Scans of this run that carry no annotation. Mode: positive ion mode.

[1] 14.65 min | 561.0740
strong (>30%): 240.209 381.159 383.117 439.836 445.389 521.440 522.880 543.197
medium (5-30%): 361.923

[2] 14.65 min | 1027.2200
strong (>30%): 1027.214
medium (5-30%): 378.053 673.121 683.053 705.504 709.529 725.470 737.169 857.526 912.172

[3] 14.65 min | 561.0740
strong (>30%): 205.054 298.272 363.001 371.168 409.005 439.800 550.651 550.785
medium (5-30%): 287.117

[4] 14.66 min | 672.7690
strong (>30%): 672.778
medium (5-30%): 173.117 241.000 254.144 256.163 371.173 632.339 655.525 656.421 670.134

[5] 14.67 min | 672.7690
strong (>30%): 672.779
medium (5-30%): 291.216 427.304 431.263 459.268 465.394 471.349 563.358 571.432 593.236

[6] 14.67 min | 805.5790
strong (>30%): 159.139 174.147 215.151 238.173 312.293 327.012 519.795 725.532 733.488 766.441

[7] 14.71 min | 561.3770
strong (>30%): 98.102 279.202 310.253 314.262 549.316

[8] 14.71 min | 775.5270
strong (>30%): 775.519
medium (5-30%): 251.076 576.447
weak (<5%): 433.289 479.238 607.901 698.957 702.142 713.507 736.971

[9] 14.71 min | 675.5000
strong (>30%): 137.139 420.314 507.607 509.778 531.388 602.533 619.888 635.531 659.533 659.664

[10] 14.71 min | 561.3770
strong (>30%): 155.048 285.114 293.172 375.240 411.147 439.813 491.311 507.246

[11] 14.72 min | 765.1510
strong (>30%): 765.158
medium (5-30%): 358.074 593.395 742.176
weak (<5%): 115.078 283.255 435.335 533.057 621.415 706.200

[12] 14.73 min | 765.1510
strong (>30%): 434.373 765.141
medium (5-30%): 505.074 520.409 564.477 583.398 617.561 632.057 676.799 732.764

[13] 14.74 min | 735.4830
strong (>30%): 59.046 231.112 244.165 251.181 264.275 312.348 312.756 361.170 541.805 707.513

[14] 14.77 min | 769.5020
strong (>30%): 81.068 174.128 250.221 292.220 491.401 522.409 523.477 537.351 604.351 617.458

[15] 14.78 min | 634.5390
strong (>30%): 255.228 255.239
medium (5-30%): 227.215 256.233 269.245 283.266 607.368
weak (<5%): 240.067 414.942 617.519

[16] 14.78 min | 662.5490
strong (>30%): 290.198 315.103 328.254 331.168 386.213 495.266 511.429 582.999 607.380 607.398

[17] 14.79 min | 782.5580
strong (>30%): 131.065 208.141 270.253 336.229 347.206 402.037 424.271 544.923 655.492 760.491

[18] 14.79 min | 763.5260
strong (>30%): 301.212 302.073 323.203 467.295 496.845 575.379 605.415 611.480 622.388 643.407

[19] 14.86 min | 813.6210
strong (>30%): 813.626
medium (5-30%): 53.926 170.111 244.174 332.259 489.336 616.443 701.513 728.550 730.484

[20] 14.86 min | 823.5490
strong (>30%): 823.561
medium (5-30%): 103.043 520.372 557.753 681.970 728.524
weak (<5%): 108.084 531.366 551.108 783.591

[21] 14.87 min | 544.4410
strong (>30%): 196.148 302.071 306.195
medium (5-30%): 133.082 159.008 291.117 387.292 424.757 462.974 487.371

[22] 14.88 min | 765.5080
strong (>30%): 519.345 558.194 765.516
medium (5-30%): 87.040 91.067 131.074 255.052 387.245 505.328 597.088

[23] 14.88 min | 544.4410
strong (>30%): 89.061 183.133 210.225 283.263 462.971 467.226 469.030 499.252 503.420 509.318

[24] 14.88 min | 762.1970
strong (>30%): 283.050 343.186 357.076 372.100 388.249 438.289 506.085 506.130 551.866 745.109

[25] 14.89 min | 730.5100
strong (>30%): 184.066 209.076 250.143 456.894 502.934 534.364 564.388 639.574 643.284 644.309

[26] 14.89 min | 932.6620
strong (>30%): 932.668
medium (5-30%): 251.163 337.203 385.181 600.112 660.929 848.629 849.275 916.643 928.939

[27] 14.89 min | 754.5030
strong (>30%): 285.312 536.381 541.333 740.829 754.503
medium (5-30%): 100.115 117.090 431.907 635.915 686.440

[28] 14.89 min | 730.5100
strong (>30%): 347.188 475.305 484.439 540.855 647.089 652.256 678.899 686.972 710.460 712.313

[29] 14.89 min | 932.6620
strong (>30%): 353.237 478.870 752.263 915.607 915.691
medium (5-30%): 525.271 628.568 745.248 745.442 915.766

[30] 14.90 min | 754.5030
strong (>30%): 754.500
medium (5-30%): 339.725 349.209 388.224 403.243 468.365 549.021 567.329 670.490 713.521

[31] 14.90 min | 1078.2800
strong (>30%): 1078.271
medium (5-30%): 372.097 449.118 930.593 944.230 973.716 974.903 977.174 1043.285 1056.756

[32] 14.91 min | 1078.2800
strong (>30%): 223.059 376.100 397.381 518.051 716.814 911.446 925.219 1006.787 1037.283 1057.758

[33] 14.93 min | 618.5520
strong (>30%): 71.087 137.096 171.005 255.223 255.234 296.987 342.280 431.302 561.394 578.257

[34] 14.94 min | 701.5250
strong (>30%): 701.528
medium (5-30%): 157.121 177.101 306.256 442.331 511.280 537.484 538.516 611.389 673.436

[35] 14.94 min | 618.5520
strong (>30%): 255.233 329.169 345.052 505.736 598.145 601.542 618.544
medium (5-30%): 207.136 368.223 583.564

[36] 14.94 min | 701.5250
strong (>30%): 177.121 246.145 427.314 455.330 523.466 565.388 611.359 646.354 646.382 686.129

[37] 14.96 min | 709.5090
strong (>30%): 185.135 709.512
medium (5-30%): 99.082 305.924 481.796 484.349 503.306 563.397 631.650 699.966

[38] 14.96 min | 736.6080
strong (>30%): 109.075 118.096 233.174 255.242 269.245 272.284 283.279 284.275 425.126 615.104

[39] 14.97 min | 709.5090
strong (>30%): 709.518
medium (5-30%): 185.121 417.253 426.278 434.033 495.303 527.335 563.359 623.538 693.702

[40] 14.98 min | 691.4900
strong (>30%): 85.098 227.200 269.247 269.269 421.270 444.925 559.482 561.913 674.949 675.550

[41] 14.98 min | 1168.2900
strong (>30%): 394.038 407.213 515.981 843.105 954.667

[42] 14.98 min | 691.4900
strong (>30%): 136.126 255.244 629.400 691.495
medium (5-30%): 175.045 223.883 241.202 449.297 498.308 607.260

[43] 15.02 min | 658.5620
strong (>30%): 177.106 658.557
medium (5-30%): 81.033 133.090 146.068 320.253 451.264 459.277 482.324 599.242

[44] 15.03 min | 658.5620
strong (>30%): 113.126 124.081 177.109 371.232 372.884 524.967 548.974 599.493 618.498 618.992

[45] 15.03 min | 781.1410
strong (>30%): 227.126 781.140
medium (5-30%): 214.153 312.774 313.268 502.412 504.339 642.074 724.115 767.852

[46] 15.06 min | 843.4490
strong (>30%): 379.202 398.983 531.395 723.717 758.617 761.859 798.552 803.418 807.368
medium (5-30%): 802.921

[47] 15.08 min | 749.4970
strong (>30%): 705.503 749.494
medium (5-30%): 322.346 397.174 404.351 411.348 473.710 547.517 594.420 665.927

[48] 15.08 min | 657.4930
strong (>30%): 629.757 657.498
medium (5-30%): 128.107 278.992 320.254 398.306 459.283 555.040 571.391 575.946

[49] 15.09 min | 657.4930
strong (>30%): 117.089 135.006 192.948 255.917 486.321 487.115 557.357 629.432 629.775 641.489

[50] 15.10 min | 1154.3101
strong (>30%): 939.486 1154.324
medium (5-30%): 298.087 304.096 658.549 709.580 856.147 928.171 1087.200 1108.467

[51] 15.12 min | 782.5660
strong (>30%): 782.568
medium (5-30%): 198.961 214.156 360.024 414.174 529.118 581.419 655.495 700.995 765.640

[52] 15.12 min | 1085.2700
strong (>30%): 1085.261
medium (5-30%): 201.130 320.029 453.058 710.437 719.436 753.155 804.621

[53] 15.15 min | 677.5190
strong (>30%): 121.060 240.854 289.136 316.158 435.314 525.929 531.432 619.428 640.368 670.948

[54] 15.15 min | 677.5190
strong (>30%): 90.978 241.044 335.053 404.973 445.105 445.975 517.469

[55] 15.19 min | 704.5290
strong (>30%): 85.102 411.021 448.322 516.428 573.488 607.379 609.403 620.919 659.258 688.170

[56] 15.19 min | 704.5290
strong (>30%): 154.056 193.143 225.111 227.120 369.373 523.090 551.508 551.530 600.968 663.461

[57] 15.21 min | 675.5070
strong (>30%): 195.081 413.191 447.317 464.483 521.362 585.518 609.393 638.412 672.298 673.451

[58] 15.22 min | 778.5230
strong (>30%): 161.039 207.129 283.265 514.414 568.923 612.109 634.916 745.487 752.833 778.527

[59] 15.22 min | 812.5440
strong (>30%): 113.070 317.199 491.306 531.352 585.035 621.432 700.455 727.633 740.498 749.244

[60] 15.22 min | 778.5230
strong (>30%): 206.142 210.115 388.236 461.297 581.094 679.473 692.955 717.988 750.496 778.520

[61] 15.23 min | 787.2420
strong (>30%): 81.069 253.148 290.198 355.090 418.742 428.346 641.411 693.888 758.602 759.431

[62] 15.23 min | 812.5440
strong (>30%): 272.859 812.555
medium (5-30%): 130.066 305.018 408.760 513.349 750.649 771.452 789.849 790.758

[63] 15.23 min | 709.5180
strong (>30%): 72.052 299.094 322.212 391.236 477.300 552.334 583.381 608.375 608.396 625.495

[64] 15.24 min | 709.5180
strong (>30%): 664.462 709.519
medium (5-30%): 287.183 475.500 534.060 543.298 551.335 563.572 689.943 698.152

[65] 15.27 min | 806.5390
strong (>30%): 806.536
medium (5-30%): 160.148 353.310 370.299 495.188 544.645 599.512 604.419 665.448 765.507

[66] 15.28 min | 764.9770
strong (>30%): 163.105 176.145 235.095 263.211 284.269 518.328 611.980 685.446 710.466 719.558

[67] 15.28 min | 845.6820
strong (>30%): 845.686
medium (5-30%): 186.119 220.225 538.451 540.340 589.449 734.577 760.647 764.964 829.043

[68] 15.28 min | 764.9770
strong (>30%): 158.975 401.102 413.365 588.131 642.424 682.918 705.794 722.903 725.685 746.627

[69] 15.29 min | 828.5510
strong (>30%): 828.553
medium (5-30%): 166.128 176.023 278.178 508.429 684.203 706.514 754.561 810.262
weak (<5%): 169.192

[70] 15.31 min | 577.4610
strong (>30%): 186.086 187.072 212.969 287.116 301.081 339.143 371.234 446.174 478.183 532.133

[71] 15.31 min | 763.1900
strong (>30%): 763.182
medium (5-30%): 219.001 244.165 526.360 563.448 604.386 613.394 643.481 729.138 745.582

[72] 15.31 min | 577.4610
strong (>30%): 98.993 239.163 271.130 298.139 301.066 301.208 308.971 429.317 459.309 550.272

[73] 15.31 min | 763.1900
strong (>30%): 359.053 563.974 593.035 612.421 636.037 647.385 654.392 717.581 720.478 763.179

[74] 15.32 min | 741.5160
strong (>30%): 741.521
medium (5-30%): 173.125 175.141 371.244 372.099 471.321 551.513 593.344
weak (<5%): 147.055 505.313

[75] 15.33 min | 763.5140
strong (>30%): 222.090 253.172 367.220 593.315 603.394 664.481 697.468 719.490 719.516 722.073

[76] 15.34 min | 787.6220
strong (>30%): 787.631
medium (5-30%): 247.068 571.502 648.106 665.471 708.453 747.597 753.582 759.408
weak (<5%): 490.304

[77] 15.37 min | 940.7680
strong (>30%): 940.778
medium (5-30%): 269.252 285.044 635.996 657.510 727.504 759.240 899.169 900.967 905.706

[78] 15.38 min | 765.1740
strong (>30%): 487.473 495.374 765.172
medium (5-30%): 112.116 244.161 295.094 387.000 450.232 484.443 488.201

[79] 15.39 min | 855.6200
strong (>30%): 855.624
medium (5-30%): 258.184 439.341 525.338 613.530 639.660 643.343 767.763 774.933 839.146

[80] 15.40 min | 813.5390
strong (>30%): 185.114 607.499 626.672 679.468 680.466 735.465 760.586 797.023

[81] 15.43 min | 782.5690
strong (>30%): 782.577
medium (5-30%): 175.138 358.302 494.376 550.349 659.466 709.481 740.189 764.728
weak (<5%): 736.615

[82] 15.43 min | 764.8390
strong (>30%): 321.711 574.465 594.094 620.138 697.501 724.995 747.744 764.841
medium (5-30%): 231.094 723.567

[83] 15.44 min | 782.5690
strong (>30%): 782.575
medium (5-30%): 208.131 499.390 582.351
weak (<5%): 243.172 503.352 525.848 683.185 748.517 758.189

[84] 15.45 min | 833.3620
strong (>30%): 115.078 173.112 445.311 563.448 750.856 751.959 752.984 760.613 795.558 817.020

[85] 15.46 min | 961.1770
strong (>30%): 961.190
medium (5-30%): 233.182 361.232 370.392 522.470 654.627 875.603 897.829 954.294

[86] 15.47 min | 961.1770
strong (>30%): 244.170 585.075
medium (5-30%): 386.955 601.541 744.554 747.945 779.495 835.928 876.639 959.475

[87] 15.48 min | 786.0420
strong (>30%): 786.049
medium (5-30%): 147.009 455.825
weak (<5%): 115.078 233.169 437.021 481.063 597.082 656.080 740.565

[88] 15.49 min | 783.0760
strong (>30%): 783.076
medium (5-30%): 107.071 173.168 274.148 439.290 439.304 509.409 543.401 585.462 779.533

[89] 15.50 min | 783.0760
strong (>30%): 783.083
medium (5-30%): 115.075 496.397 615.888 677.464 775.139
weak (<5%): 114.063 117.081 744.001 754.414

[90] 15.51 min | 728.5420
strong (>30%): 687.446
medium (5-30%): 197.115 455.325 473.970 474.943 618.397 686.444 688.457 688.476 728.536

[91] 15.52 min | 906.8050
strong (>30%): 222.077 281.045 295.108 341.030 355.074 356.078 430.085 504.108 579.336 585.378

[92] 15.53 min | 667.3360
strong (>30%): 59.054 243.954 351.746 385.178 389.267 397.280 505.330 563.373 614.273 667.336

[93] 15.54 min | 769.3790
strong (>30%): 119.998 292.286 470.341 497.850 519.081 619.389 634.252 635.408 689.937 748.550

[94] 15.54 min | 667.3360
strong (>30%): 172.988 243.938 293.184 341.263 437.008 451.232 490.839 501.393 509.064 665.534

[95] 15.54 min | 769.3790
strong (>30%): 207.974 387.307 438.219 443.908 467.304 646.289 687.643 750.493 752.188 752.625

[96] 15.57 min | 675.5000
strong (>30%): 117.091 147.008 153.053 400.227 417.277 447.314 589.373 590.537 601.879 657.644

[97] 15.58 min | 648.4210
strong (>30%): 495.261 551.333 552.330 648.413
medium (5-30%): 496.266 520.386 552.232 563.430 607.398 608.391

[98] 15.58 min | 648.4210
strong (>30%): 496.266 551.330 607.392 608.378 608.417
medium (5-30%): 495.294 504.566 552.319 552.346 648.430

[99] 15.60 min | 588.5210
strong (>30%): 175.034 301.054 437.067 548.431

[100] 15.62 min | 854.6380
strong (>30%): 194.159 266.108 359.211 449.271 451.843 511.341 656.228 685.433 784.731 832.891

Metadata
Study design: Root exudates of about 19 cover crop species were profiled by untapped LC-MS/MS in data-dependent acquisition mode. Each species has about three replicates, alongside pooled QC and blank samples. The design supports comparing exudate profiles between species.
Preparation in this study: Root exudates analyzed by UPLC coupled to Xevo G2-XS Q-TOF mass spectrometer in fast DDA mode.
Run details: run type: pooled QC
Dataset: CoverCrop RootExudates LCMS/MS DDA
